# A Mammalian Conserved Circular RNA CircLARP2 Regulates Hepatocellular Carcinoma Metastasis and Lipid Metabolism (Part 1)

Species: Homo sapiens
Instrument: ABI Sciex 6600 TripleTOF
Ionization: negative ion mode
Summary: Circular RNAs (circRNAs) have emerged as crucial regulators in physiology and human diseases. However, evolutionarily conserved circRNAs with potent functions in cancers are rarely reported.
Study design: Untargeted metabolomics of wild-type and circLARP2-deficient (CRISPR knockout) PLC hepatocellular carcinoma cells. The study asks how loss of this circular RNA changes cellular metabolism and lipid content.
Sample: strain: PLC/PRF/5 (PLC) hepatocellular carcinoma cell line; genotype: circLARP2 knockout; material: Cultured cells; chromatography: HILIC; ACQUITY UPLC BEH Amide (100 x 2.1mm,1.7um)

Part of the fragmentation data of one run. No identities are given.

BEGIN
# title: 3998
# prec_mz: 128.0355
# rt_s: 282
mz, Height [%]
82.031, 100
END

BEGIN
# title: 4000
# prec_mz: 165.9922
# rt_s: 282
mz, Height [%]
108.023, 100
122.025, 100
END

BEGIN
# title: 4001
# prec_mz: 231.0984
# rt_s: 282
mz, Height [%]
46.998, 60
58.033, 40
61.988, 40
74.023, 40
101.076, 100
112.038, 20
127.018, 20
131.085, 40
171.008, 20
END

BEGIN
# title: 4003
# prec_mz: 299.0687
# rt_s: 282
mz, Height [%]
59.015, 100
89.021, 33
116.035, 33
128.035, 100
173.000, 33
216.996, 33
223.034, 33
END

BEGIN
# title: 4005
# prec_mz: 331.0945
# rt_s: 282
mz, Height [%]
46.996, 24
89.024, 3
128.035, 100
148.045, 28
END

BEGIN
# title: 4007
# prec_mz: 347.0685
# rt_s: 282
mz, Height [%]
46.997, 33
89.022, 4
100.037, 4
128.036, 100
148.042, 39
160.058, 4
164.077, 4
END

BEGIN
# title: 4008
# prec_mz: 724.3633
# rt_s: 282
mz, Height [%]
100.039, 20
128.033, 80
148.035, 20
148.049, 60
526.257, 40
694.355, 100
694.400, 40
695.348, 40
706.333, 20
724.364, 40
END

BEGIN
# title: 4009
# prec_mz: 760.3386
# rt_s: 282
mz, Height [%]
673.433, 13
673.473, 13
694.311, 26
694.344, 52
694.374, 65
706.306, 13
724.368, 100
725.363, 39
END

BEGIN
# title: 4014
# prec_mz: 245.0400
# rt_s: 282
mz, Height [%]
45.994, 3
59.013, 15
61.990, 100
74.022, 3
89.019, 3
95.012, 3
101.023, 3
113.030, 3
128.035, 15
151.016, 3
END

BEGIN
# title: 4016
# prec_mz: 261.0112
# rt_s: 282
mz, Height [%]
42.001, 3
55.016, 3
61.990, 100
71.013, 3
128.036, 6
129.046, 3
130.083, 3
END

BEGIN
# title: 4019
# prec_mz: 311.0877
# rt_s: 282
mz, Height [%]
89.024, 93
90.025, 37
111.017, 100
128.035, 93
150.049, 19
END

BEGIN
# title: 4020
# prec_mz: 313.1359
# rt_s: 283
mz, Height [%]
89.022, 50
91.016, 25
119.051, 50
128.030, 100
130.088, 75
149.047, 25
171.012, 25
END

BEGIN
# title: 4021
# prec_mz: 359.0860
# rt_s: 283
mz, Height [%]
128.035, 100
END

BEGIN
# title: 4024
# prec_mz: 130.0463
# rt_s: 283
mz, Height [%]
41.997, 100
58.034, 100
END

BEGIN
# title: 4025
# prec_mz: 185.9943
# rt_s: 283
mz, Height [%]
114.025, 100
END

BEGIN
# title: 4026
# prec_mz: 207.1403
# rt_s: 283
mz, Height [%]
61.987, 100
136.042, 50
144.041, 50
END

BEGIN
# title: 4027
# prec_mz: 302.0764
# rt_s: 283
mz, Height [%]
61.992, 67
80.915, 100
119.042, 33
128.035, 67
166.028, 33
258.148, 33
END

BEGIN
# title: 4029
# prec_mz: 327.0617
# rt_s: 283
mz, Height [%]
59.018, 13
78.956, 6
111.020, 100
128.035, 13
168.001, 6
END

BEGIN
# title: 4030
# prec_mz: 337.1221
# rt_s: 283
mz, Height [%]
41.997, 6
59.015, 3
74.023, 23
78.959, 6
110.983, 4
111.020, 100
116.033, 9
150.021, 3
192.989, 3
225.021, 6
END

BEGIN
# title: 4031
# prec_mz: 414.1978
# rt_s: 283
mz, Height [%]
96.006, 12
111.017, 58
113.036, 23
114.017, 23
116.035, 23
118.982, 12
128.030, 12
129.069, 23
131.045, 23
145.036, 12
150.020, 12
151.094, 23
165.987, 12
169.055, 12
223.000, 12
257.169, 23
281.164, 47
299.171, 100
END

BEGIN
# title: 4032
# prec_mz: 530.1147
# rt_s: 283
mz, Height [%]
46.995, 20
128.038, 100
143.041, 20
148.045, 60
160.061, 40
210.089, 20
254.069, 40
254.080, 20
262.012, 20
299.071, 20
299.166, 20
331.084, 80
342.975, 20
END

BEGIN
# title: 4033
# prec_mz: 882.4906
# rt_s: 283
mz, Height [%]
331.086, 100
686.966, 50
838.468, 50
879.686, 50
END

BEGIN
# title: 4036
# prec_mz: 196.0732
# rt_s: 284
mz, Height [%]
79.961, 50
93.046, 50
110.067, 25
160.837, 100
END

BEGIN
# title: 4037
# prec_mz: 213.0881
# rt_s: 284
mz, Height [%]
41.998, 100
92.051, 100
110.064, 50
128.033, 50
END

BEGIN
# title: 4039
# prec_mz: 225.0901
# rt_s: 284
mz, Height [%]
59.010, 67
86.021, 33
128.033, 100
136.037, 33
END

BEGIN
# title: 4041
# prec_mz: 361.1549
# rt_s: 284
mz, Height [%]
59.012, 13
116.071, 25
128.033, 100
129.030, 13
130.033, 13
155.072, 13
160.061, 25
END

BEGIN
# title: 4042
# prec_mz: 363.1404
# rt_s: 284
mz, Height [%]
59.013, 15
73.039, 15
111.026, 29
128.035, 73
129.037, 15
142.053, 100
147.040, 15
164.070, 15
180.068, 15
END

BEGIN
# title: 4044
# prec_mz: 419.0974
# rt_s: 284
mz, Height [%]
59.011, 100
128.036, 67
131.040, 33
141.019, 33
148.040, 67
150.016, 33
151.084, 67
164.070, 33
198.003, 33
226.000, 33
281.166, 100
295.032, 100
299.171, 100
299.954, 33
299.976, 33
327.044, 33
327.059, 33
375.166, 33
END

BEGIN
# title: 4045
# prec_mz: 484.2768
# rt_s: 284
mz, Height [%]
128.028, 50
134.047, 25
170.089, 25
286.017, 25
394.108, 25
410.279, 25
454.259, 100
454.283, 50
466.259, 25
END

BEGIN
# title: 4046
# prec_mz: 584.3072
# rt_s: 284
mz, Height [%]
370.197, 8
400.221, 8
454.250, 8
555.297, 8
584.304, 100
END

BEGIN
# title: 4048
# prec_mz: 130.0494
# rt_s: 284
mz, Height [%]
42.004, 100
58.030, 33
88.037, 33
END

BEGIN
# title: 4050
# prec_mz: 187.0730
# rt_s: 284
mz, Height [%]
42.995, 8
43.019, 25
59.012, 8
85.004, 8
89.022, 100
101.070, 17
115.020, 25
END

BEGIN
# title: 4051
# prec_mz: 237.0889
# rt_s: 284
mz, Height [%]
59.013, 50
74.020, 50
87.007, 50
89.022, 50
107.045, 100
120.048, 50
129.035, 50
END

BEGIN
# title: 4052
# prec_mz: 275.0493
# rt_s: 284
mz, Height [%]
59.011, 25
67.029, 25
89.025, 100
128.035, 25
END

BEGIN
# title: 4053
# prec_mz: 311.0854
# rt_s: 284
mz, Height [%]
59.015, 11
89.028, 100
90.029, 35
90.037, 5
101.043, 5
128.033, 21
131.088, 5
148.042, 5
END

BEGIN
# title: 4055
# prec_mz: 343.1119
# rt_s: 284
mz, Height [%]
128.033, 100
160.058, 3
END

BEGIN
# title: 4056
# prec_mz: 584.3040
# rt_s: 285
mz, Height [%]
89.028, 8
128.035, 100
129.038, 8
160.052, 4
160.072, 11
206.003, 4
218.021, 8
332.081, 4
370.213, 8
400.209, 8
END

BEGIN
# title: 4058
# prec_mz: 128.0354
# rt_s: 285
mz, Height [%]
82.033, 100
128.038, 100
END

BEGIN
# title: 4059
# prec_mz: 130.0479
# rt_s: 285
mz, Height [%]
42.004, 100
58.029, 100
88.040, 50
END

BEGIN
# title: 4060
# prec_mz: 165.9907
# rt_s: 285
mz, Height [%]
92.022, 100
END

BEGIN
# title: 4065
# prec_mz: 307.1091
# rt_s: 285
mz, Height [%]
41.996, 9
82.017, 9
91.057, 36
111.021, 9
128.036, 100
130.083, 9
229.137, 18
END

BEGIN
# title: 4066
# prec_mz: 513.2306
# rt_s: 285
mz, Height [%]
113.074, 20
116.033, 20
128.033, 60
148.037, 20
153.064, 60
160.063, 40
170.092, 60
210.082, 20
217.006, 40
226.002, 40
263.146, 20
299.061, 20
307.146, 40
314.140, 40
421.180, 40
421.192, 40
453.208, 100
453.226, 40
END

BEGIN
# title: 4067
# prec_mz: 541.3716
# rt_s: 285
mz, Height [%]
128.035, 80
148.045, 60
153.062, 60
156.988, 20
160.050, 20
160.063, 40
246.024, 40
247.980, 20
257.194, 60
260.050, 20
262.003, 20
299.966, 40
299.978, 20
311.084, 20
318.047, 20
342.977, 80
343.113, 80
541.372, 100
END

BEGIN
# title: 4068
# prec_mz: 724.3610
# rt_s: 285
mz, Height [%]
128.028, 20
148.047, 40
150.037, 20
160.063, 40
160.068, 20
217.002, 20
228.056, 20
242.062, 20
258.044, 20
261.001, 20
329.102, 40
343.105, 40
343.128, 40
359.075, 20
423.210, 20
541.336, 20
541.365, 40
694.355, 100
END

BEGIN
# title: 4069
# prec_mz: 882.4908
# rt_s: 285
mz, Height [%]
128.033, 5
359.078, 5
392.876, 9
526.256, 5
588.823, 5
683.192, 5
694.321, 5
694.358, 9
724.333, 5
724.360, 9
838.459, 5
852.411, 9
852.436, 5
864.379, 5
882.480, 100
END

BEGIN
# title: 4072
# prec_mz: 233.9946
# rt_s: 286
mz, Height [%]
128.036, 100
END

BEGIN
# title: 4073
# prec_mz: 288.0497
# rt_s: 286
mz, Height [%]
43.018, 5
89.025, 100
128.033, 47
END

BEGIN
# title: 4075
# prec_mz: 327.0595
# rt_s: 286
mz, Height [%]
116.032, 24
128.036, 100
130.088, 24
131.088, 24
173.017, 24
174.993, 24
216.985, 12
217.000, 12
262.016, 12
END

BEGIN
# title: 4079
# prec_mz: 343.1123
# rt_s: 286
mz, Height [%]
59.016, 4
128.035, 100
129.040, 5
148.044, 6
160.067, 6
END

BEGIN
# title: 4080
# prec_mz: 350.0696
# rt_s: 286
mz, Height [%]
46.996, 40
128.035, 100
129.037, 30
147.050, 10
148.045, 40
149.042, 20
151.035, 10
160.065, 20
181.071, 10
END

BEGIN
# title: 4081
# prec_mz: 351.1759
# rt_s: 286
mz, Height [%]
46.993, 33
48.992, 33
59.013, 100
91.054, 33
100.046, 67
119.034, 33
128.040, 67
130.084, 100
147.040, 67
150.039, 33
164.073, 67
229.133, 67
END

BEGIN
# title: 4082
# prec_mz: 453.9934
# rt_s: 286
mz, Height [%]
59.014, 23
128.035, 100
156.990, 19
157.990, 3
158.987, 7
160.061, 56
258.044, 8
END

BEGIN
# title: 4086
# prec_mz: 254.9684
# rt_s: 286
mz, Height [%]
59.014, 100
END

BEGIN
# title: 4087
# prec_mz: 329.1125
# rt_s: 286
mz, Height [%]
46.999, 4
59.015, 58
128.036, 100
130.052, 4
130.089, 60
131.094, 6
160.067, 4
171.019, 4
END

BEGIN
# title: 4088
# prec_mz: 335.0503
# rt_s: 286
mz, Height [%]
46.995, 100
100.034, 18
128.036, 75
130.092, 27
148.045, 94
149.045, 9
275.041, 9
END

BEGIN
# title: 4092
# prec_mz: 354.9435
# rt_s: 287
mz, Height [%]
59.014, 100
156.992, 24
158.991, 5
END

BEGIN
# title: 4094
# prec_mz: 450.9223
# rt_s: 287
mz, Height [%]
59.013, 54
156.992, 100
END

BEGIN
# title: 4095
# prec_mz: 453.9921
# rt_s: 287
mz, Height [%]
59.014, 32
128.033, 100
156.990, 52
157.999, 4
158.986, 4
160.061, 52
258.038, 7
END

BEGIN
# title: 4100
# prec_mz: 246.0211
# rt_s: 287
mz, Height [%]
46.997, 100
59.013, 4
100.037, 5
148.042, 19
END

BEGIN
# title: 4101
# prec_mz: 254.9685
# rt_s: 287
mz, Height [%]
59.014, 100
END

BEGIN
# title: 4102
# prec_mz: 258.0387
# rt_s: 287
mz, Height [%]
59.013, 15
74.023, 3
128.035, 100
END

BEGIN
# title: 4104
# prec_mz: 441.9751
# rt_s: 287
mz, Height [%]
46.998, 6
59.014, 7
141.022, 26
148.042, 100
156.992, 5
246.026, 4
END

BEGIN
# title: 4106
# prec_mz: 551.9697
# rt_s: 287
mz, Height [%]
59.013, 19
128.035, 21
156.992, 100
157.993, 15
158.988, 7
160.061, 43
254.964, 3
258.038, 37
END

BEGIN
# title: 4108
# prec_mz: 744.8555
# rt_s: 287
mz, Height [%]
156.992, 100
158.991, 3
254.966, 37
352.943, 88
450.917, 12
END

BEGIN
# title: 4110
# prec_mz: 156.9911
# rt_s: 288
mz, Height [%]
59.017, 100
END

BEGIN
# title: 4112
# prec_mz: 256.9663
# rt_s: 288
mz, Height [%]
59.013, 100
END

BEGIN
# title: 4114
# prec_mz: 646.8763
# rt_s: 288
mz, Height [%]
59.014, 3
156.990, 100
254.966, 13
352.946, 7
END

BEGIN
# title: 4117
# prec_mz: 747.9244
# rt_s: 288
mz, Height [%]
156.988, 100
157.995, 19
158.986, 16
160.059, 6
254.966, 30
256.980, 6
258.044, 52
352.943, 19
353.939, 9
353.960, 6
354.947, 19
355.953, 6
356.009, 15
392.879, 20
394.873, 10
452.912, 8
453.986, 18
490.858, 13
END

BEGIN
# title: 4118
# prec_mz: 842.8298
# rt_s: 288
mz, Height [%]
156.994, 58
254.968, 28
258.040, 4
352.938, 100
353.944, 4
450.920, 66
548.888, 12
END

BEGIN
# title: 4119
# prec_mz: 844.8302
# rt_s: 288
mz, Height [%]
156.988, 66
158.986, 5
254.968, 31
256.967, 7
352.938, 100
354.939, 47
450.926, 38
452.924, 38
490.848, 13
548.898, 8
550.868, 12
550.898, 5
588.830, 18
END

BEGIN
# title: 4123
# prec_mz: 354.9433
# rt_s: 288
mz, Height [%]
59.015, 100
156.994, 8
158.997, 4
END

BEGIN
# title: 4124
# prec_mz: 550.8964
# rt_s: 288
mz, Height [%]
59.014, 22
156.992, 100
158.989, 24
END

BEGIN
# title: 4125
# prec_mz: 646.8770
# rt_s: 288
mz, Height [%]
59.014, 4
156.990, 100
254.968, 12
352.943, 8
END

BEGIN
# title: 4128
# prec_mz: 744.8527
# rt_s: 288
mz, Height [%]
59.013, 3
156.990, 94
254.966, 36
352.941, 100
450.917, 15
END
